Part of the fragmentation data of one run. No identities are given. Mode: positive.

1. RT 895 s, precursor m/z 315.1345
strong (>30%): 105.0342 149.0574
medium (5-30%): 129.9330 139.9998 140.1048 143.0022 150.0122 150.0596 151.0668 157.0148 167.1228 173.1035 178.9667 222.9172 225.0403 229.0681 236.8746 249.8605 258.9736 260.9069 272.9046 276.8649 276.8867 279.2300

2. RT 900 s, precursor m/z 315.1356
strong (>30%): 105.0344 149.0613
medium (5-30%): 95.0881 106.0422 150.0609 153.9340 159.1233 212.1612 224.8936 226.8503 228.0382 236.8956 262.1331 262.8604 268.8949 277.1030 299.8801
weak (<5%): 159.9784 187.1093 218.1144 230.8819 234.8878 235.9893 241.8995 256.9730 258.8665 260.8623 274.9193

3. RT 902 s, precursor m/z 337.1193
strong (>30%): 112.0775 149.0036 162.8776 178.9987 205.8990 206.9719 228.9219 238.9854 245.9350 246.9246 251.1380 255.0259 266.8594 269.9005 298.8823

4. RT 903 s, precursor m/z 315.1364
strong (>30%): 149.0591
medium (5-30%): 105.0327 121.0657 135.9716 140.9505 150.0602 155.0705 186.0809 193.0397 197.0065 215.0797 220.8515 234.9232 254.8540 293.1595 293.9070 296.8300 297.0424 297.3330 298.8820
weak (<5%): 116.9739

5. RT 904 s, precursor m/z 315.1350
strong (>30%): 105.0332 149.0596 150.0630
medium (5-30%): 219.9321 237.1361 243.0134 251.0183 272.1421 284.1031
weak (<5%): 140.9977 236.0253 239.8875 249.1425

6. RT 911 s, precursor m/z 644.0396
strong (>30%): 123.0818 187.1062 197.0398 233.0496 277.2112 287.9268 310.9889 311.1126 316.9231 331.9433 382.1359 391.1045 397.8157 415.7607 427.1107 433.2220 455.9879 485.7200 504.7632 516.1202 517.7474 518.0003 518.9207 559.6436 561.9935 602.0099 622.0325 642.4302

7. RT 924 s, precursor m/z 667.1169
strong (>30%): 622.0321
medium (5-30%): 455.9963 540.0037 621.9649 623.0326
weak (<5%): 339.0892 351.9621 489.7658 542.0037

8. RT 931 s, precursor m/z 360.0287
strong (>30%): 163.0757
medium (5-30%): 105.0332 139.0482 164.0806 165.0932 187.0196 210.9498 226.0081 231.0524 253.0543 267.9727 270.9226 274.0080 291.9995 296.8282 298.9163 308.9912 317.8636 318.8922 318.9329 331.6529 338.8197 341.2406 353.4237
weak (<5%): 166.0890 169.0186 210.0350 277.1841

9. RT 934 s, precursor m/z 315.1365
strong (>30%): 149.0604
medium (5-30%): 105.0308 106.0333 150.0103 150.0625 290.9012 313.1656
weak (<5%): 145.9545 149.1370 165.9933 166.9782 179.1222 208.1354 242.9876 255.1027 273.9052 312.1353

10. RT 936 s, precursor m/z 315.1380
strong (>30%): 105.0337 149.0597
medium (5-30%): 150.0610 151.0640 212.9887 236.1232 271.8725 275.8959
weak (<5%): 125.0586 142.1274 157.1051 190.9712 221.8534 242.8712 243.8876 251.9558 257.0766

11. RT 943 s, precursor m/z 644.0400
strong (>30%): 105.0347 149.0559 175.0291 205.9568 248.9836 289.9644 302.9150 337.1045 422.7822 434.7642 459.1555 464.0626 503.2684 515.7299 516.6614 520.0292 530.7000 554.8314 602.0086 617.9756 622.0327 623.0278
medium (5-30%): 339.1252 457.9995 614.0222

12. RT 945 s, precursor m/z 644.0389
strong (>30%): 152.9961 237.9719 266.9300 288.0149 344.9852 360.8477 413.2643 453.7790 492.7953 518.0056 602.0193
medium (5-30%): 214.0203 262.9321 269.9319 319.9835 393.0157 399.0621 403.3183 452.7549 481.7687 494.8064 498.1736 505.8115 512.7726 609.0769 611.0088 621.9912

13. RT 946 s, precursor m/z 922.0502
strong (>30%): 155.1068 520.4039 539.7529 558.8488 565.5406 622.0314 644.0091 761.6872 843.5344 865.5827
medium (5-30%): 207.1014 419.0797

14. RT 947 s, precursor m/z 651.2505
strong (>30%): 337.1032
medium (5-30%): 338.1101 339.1065 540.0193 622.0245
weak (<5%): 140.0682 329.9020 365.1377 409.0478 482.8391 491.6862 575.0390 598.8420 602.0408

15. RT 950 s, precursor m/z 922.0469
strong (>30%): 301.1386 466.8853 622.0270
medium (5-30%): 229.1067 404.8620 491.8881 643.8051 644.7582 656.7714 666.6200 688.6269 733.8199 808.8203 820.3193 858.8893

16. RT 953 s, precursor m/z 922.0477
strong (>30%): 140.0661 305.2068 305.2387 323.9275 337.1180 366.1665 549.7217 549.8854 622.0378 658.3804 676.5660 684.5960 729.8176 882.7755

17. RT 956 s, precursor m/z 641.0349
strong (>30%): 334.8634 602.0306
medium (5-30%): 297.3160 298.9364 301.1707 372.0156 447.1133 447.7045 468.7961 521.9825 559.0168 603.0291

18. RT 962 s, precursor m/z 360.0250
strong (>30%): 105.0340 163.0759
medium (5-30%): 106.0371 149.0628 164.0796 234.9573 313.2055 314.2196
weak (<5%): 104.8703 156.9960 169.0081 183.0970 193.9875 223.8699 240.9092 263.9049 274.9153 291.1540 298.8351 308.9852 309.8788 329.9421 335.7972 340.0169

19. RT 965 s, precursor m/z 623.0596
strong (>30%): 477.9899 540.0052 558.0160
medium (5-30%): 125.9912 269.9342 289.9437 290.9280 331.9538 351.9597 393.9722 413.9771 415.9727 455.9871 457.9844 475.9943 541.0075 559.0175
weak (<5%): 245.9366 274.9321 287.9470 291.9438 311.9512 329.9573 349.9663 373.9655 395.9650 416.9592 478.9839

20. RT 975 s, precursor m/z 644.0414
strong (>30%): 149.0579 206.8794 288.8812 444.8467 455.8806 459.9915 496.8900 574.7169 581.9961 601.7797 601.9363 602.0288 602.0831 603.0294
medium (5-30%): 268.9786 415.9775 471.7485 496.7676 524.7776 539.6716 639.9736

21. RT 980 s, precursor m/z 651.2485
strong (>30%): 337.1026 622.0333
medium (5-30%): 200.0228 338.1109 339.1083 355.7573 370.0246 371.9492 435.8616 495.8797 521.9177 602.0247 623.0366 639.9710
weak (<5%): 247.1216 310.8846 541.7345 595.0364

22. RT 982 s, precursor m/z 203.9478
strong (>30%): 185.9290 186.9351
medium (5-30%): 114.9563 123.1194 132.9005 148.9309 158.9283 167.9166 177.9129 184.9545 201.9387

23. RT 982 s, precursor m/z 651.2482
strong (>30%): 337.1040
medium (5-30%): 338.1128 602.0106 622.0232
weak (<5%): 338.0603 405.9147 455.9875 459.9090 483.0526 500.7632 517.8574 518.7166 618.6968 622.3446 623.0439 641.9929

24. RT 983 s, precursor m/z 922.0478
strong (>30%): 223.9884 303.1968 587.7775 622.0268 644.0167 677.9936 685.8967 687.8445 718.7249 789.9910 791.9354
medium (5-30%): 366.1477 441.9079 486.7795 667.9119 711.6174 711.9467

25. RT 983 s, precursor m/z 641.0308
strong (>30%): 135.9813 170.9394 307.8852 352.9391 400.8594 407.0563 407.7333 446.8730 449.9062 517.9921 602.0113 604.0359 637.9641
medium (5-30%): 354.8706 482.7812 487.7677 490.0359 499.9951 521.8229 579.6689 581.8419

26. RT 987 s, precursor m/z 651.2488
strong (>30%): 337.1068 338.1073
medium (5-30%): 339.1097 393.9872 413.2697 453.8059 564.7583 602.0209 622.0326
weak (<5%): 201.0058 454.6988 523.6571 597.9316 604.7217 623.0422 639.2214

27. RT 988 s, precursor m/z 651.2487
strong (>30%): 337.1034 338.1127
medium (5-30%): 150.0656 186.8707 332.8763 339.1104 365.1371 388.7791 467.2019 482.8061 578.8480 622.0193

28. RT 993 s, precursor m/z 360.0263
strong (>30%): 105.0330 163.0739
medium (5-30%): 106.0376 133.0988 143.0737 145.0698 149.0582 156.0842 163.1172 164.0806 223.0933 261.8942 272.8546 285.9004 306.9879 314.7823 322.0550 330.9998 352.9730
weak (<5%): 312.7871 350.8560

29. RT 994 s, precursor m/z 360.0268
strong (>30%): 105.0341 163.0760
medium (5-30%): 149.0639 156.9995 164.0772 169.8755 201.9833 288.9882 328.8765
weak (<5%): 104.8967 135.0135 158.1208 167.0455 227.8880 265.1975 283.2067 285.9001 332.7765

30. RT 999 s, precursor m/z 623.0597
strong (>30%): 477.9898 540.0056 558.0161
medium (5-30%): 289.9423 291.9376 331.9538 351.9599 353.9574 393.9702 413.9774 415.9716 455.9870 457.9806 475.9935 478.9872 541.0097
weak (<5%): 125.9917 269.9377 287.9458 329.9577 333.9510 352.9521 395.9676 559.0178

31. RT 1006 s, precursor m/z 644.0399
strong (>30%): 149.0604 151.9415 229.9874 247.0051 319.9251 395.9682 402.8300 410.8602 449.8755 455.9793 462.9538 541.8232 550.7019 556.7719 583.7850 598.7683 602.0266 614.9344

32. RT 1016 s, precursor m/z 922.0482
strong (>30%): 204.0779 545.8209 619.8207 622.0397 630.6373 646.7429 667.1021

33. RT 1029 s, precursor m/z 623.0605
strong (>30%): 477.9890 540.0058 558.0186
medium (5-30%): 287.9474 289.9432 331.9544 351.9600 393.9704 395.9673 413.9773 415.9730 455.9879 457.9825 475.9951 541.0097
weak (<5%): 125.9916 204.9741 269.9375 290.9268 311.9441 329.9562 333.9525 353.9513 478.9928 559.0168

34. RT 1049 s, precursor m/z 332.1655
strong (>30%): 149.0614
medium (5-30%): 105.0343 150.0619

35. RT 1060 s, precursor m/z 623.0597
strong (>30%): 477.9890 540.0066
medium (5-30%): 269.9365 289.9429 331.9551 351.9602 393.9697 395.9667 413.9770 415.9730 455.9887 457.9833 475.9929 478.9870 541.0087 558.0164
weak (<5%): 287.9496 290.9268 291.9398 329.9588 353.9553 373.9648

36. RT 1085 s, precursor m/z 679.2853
strong (>30%): 337.1006 365.1361 366.1356
medium (5-30%): 175.1062 204.9710 223.1490 227.1118 305.2389 305.8681 338.1139 348.6800 358.9728 367.1420 414.0693 436.7811 443.9413 446.1213 449.8604 472.1005 501.8630 505.8339 522.9760 586.7310 616.7870 622.0216 640.9507

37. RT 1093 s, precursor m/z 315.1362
strong (>30%): 105.0337 149.0588
medium (5-30%): 95.0858 147.0136 150.0637 157.1326 172.1103 209.0761 229.1414 263.0227 278.2597 281.1313
weak (<5%): 95.0495 106.0402 127.0790 147.1143 151.8935 204.1783 261.9747 296.9983 299.1609

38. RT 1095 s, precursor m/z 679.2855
strong (>30%): 337.1043 365.1365
medium (5-30%): 235.0505 243.0982 251.1712 279.8285 317.2237 325.0605 338.1105 339.1540 342.1361 344.9894 365.1788 366.1407 367.1367 438.9117 452.9247 468.8947 470.8757 502.9222 526.1497 575.1060 602.0439 608.0311 623.0408
weak (<5%): 191.0568 286.9842 526.6589

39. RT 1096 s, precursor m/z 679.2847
strong (>30%): 337.1037 365.1357
medium (5-30%): 151.0688 165.1069 214.1247 244.0989 335.1902 338.1056 365.0607 366.1361 405.2094 417.9980 425.1750 548.3223 622.0345 650.0019 660.9459
weak (<5%): 259.1534 398.9827 403.7374 511.2972 605.1357

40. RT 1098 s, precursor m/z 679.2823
strong (>30%): 337.1078 365.1382
medium (5-30%): 204.9679 324.0484 338.1055 366.1380 367.1454 507.9969
weak (<5%): 255.0094 264.9667 281.1410 310.8882 363.1174 381.1147 406.2351 417.0832 424.9666 477.9876 515.9996 525.8983 541.2795 587.9794 622.0190 622.0536 626.1891 634.2183 649.9844 661.3336

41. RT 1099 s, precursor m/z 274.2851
strong (>30%): 106.0914 256.2626
medium (5-30%): 95.0524 102.0921 105.0336 116.9860 156.8877 166.1082 172.0384 186.0555 209.8920 215.1022 230.2496 231.2191 233.8711 245.0748 257.2718

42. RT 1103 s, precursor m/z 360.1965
strong (>30%): 105.0342 163.0760
medium (5-30%): 121.0342 133.1125 149.0576 153.0849 154.1268 164.0770 176.9901 181.1340 192.1028 206.0619 219.1035 283.0980 289.0356 295.3492 307.1673 335.0142 346.7999
weak (<5%): 105.0094 179.1560 196.1198 223.1329 242.9356 343.0631

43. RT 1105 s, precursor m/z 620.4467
strong (>30%): 477.9882 540.0061 558.0139
medium (5-30%): 289.9424 331.9556 333.9467 351.9603 353.9547 393.9691 413.9771 415.9725 455.9886 475.9937 541.0089
weak (<5%): 204.9727 269.9390 287.9492 290.9272 329.9591 391.9768 395.9677 457.9825 478.9837

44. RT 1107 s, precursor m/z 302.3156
strong (>30%): 106.0849 116.9735 133.9799 149.0390 203.9114 209.9883 213.0614 235.0892 239.0620 245.1271 248.2431 258.2752 270.9724 284.1989 284.2871

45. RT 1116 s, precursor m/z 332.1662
strong (>30%): 105.0336 149.0596
medium (5-30%): 150.0611 330.3366
weak (<5%): 101.0284 152.0702 173.0254 204.8659 218.8599

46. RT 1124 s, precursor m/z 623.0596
strong (>30%): 477.9900 540.0060 558.0212
medium (5-30%): 269.9374 331.9568 351.9563 353.9539 393.9725 413.9772 415.9751 455.9897 457.9872 475.9937 541.0068
weak (<5%): 125.9884 287.9463 289.9419 290.9264 291.9383 373.9657 478.9784

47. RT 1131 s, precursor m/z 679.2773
strong (>30%): 337.1051 365.1327
medium (5-30%): 163.0772 209.1149 221.1154 221.1658 225.0143 231.0804 232.9410 243.1390 243.2284 249.1421 253.1764 262.2552 266.1342 269.1763 271.1219 283.2109 283.8435 293.2054 342.0548 344.9277 365.0938 366.1335 373.1855 474.9307 630.3249 664.6069

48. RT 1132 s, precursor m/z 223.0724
strong (>30%): 126.0914 164.9877 165.0257 165.1247 189.0253 191.0042 192.9964 202.0947 207.1168 209.0077 210.0142 211.0006 216.9995
medium (5-30%): 206.9888 208.0345

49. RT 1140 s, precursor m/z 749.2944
strong (>30%): 113.0590 202.1341 208.1191 210.1643 223.1235 241.0999 250.1790 273.0957 279.1435 291.1204 313.1602 321.2318 335.1524 337.1102 349.2368 351.2047 370.1954 371.1550 373.1572 423.1337 430.1886 433.0038 557.1592 650.2683 659.2635 660.2739 668.2292 703.2681

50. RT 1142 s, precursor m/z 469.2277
strong (>30%): 132.9859 166.0841 192.9918 210.9982 215.1387 218.1416 220.8810 246.1489 272.1393 297.1349 345.9650 422.2550 423.1663 467.2388 467.5173

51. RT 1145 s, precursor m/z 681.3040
strong (>30%): 337.1039 365.1357 591.2664
medium (5-30%): 127.0710 165.0576 177.0873 177.1235 221.1124 249.1459 262.2499 307.0793 319.2270 335.2305 338.1049 342.2144 349.0567 366.1368 367.2066 368.1506 369.1595 369.2252 545.2836 592.2645 592.2993 635.2718 665.6231 678.4465 679.4416

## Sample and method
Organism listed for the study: Colostethus panamansis
Acquired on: maXis
This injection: extract: ethyl acetate; setting: ventral skin; medium: R2A broth
Title: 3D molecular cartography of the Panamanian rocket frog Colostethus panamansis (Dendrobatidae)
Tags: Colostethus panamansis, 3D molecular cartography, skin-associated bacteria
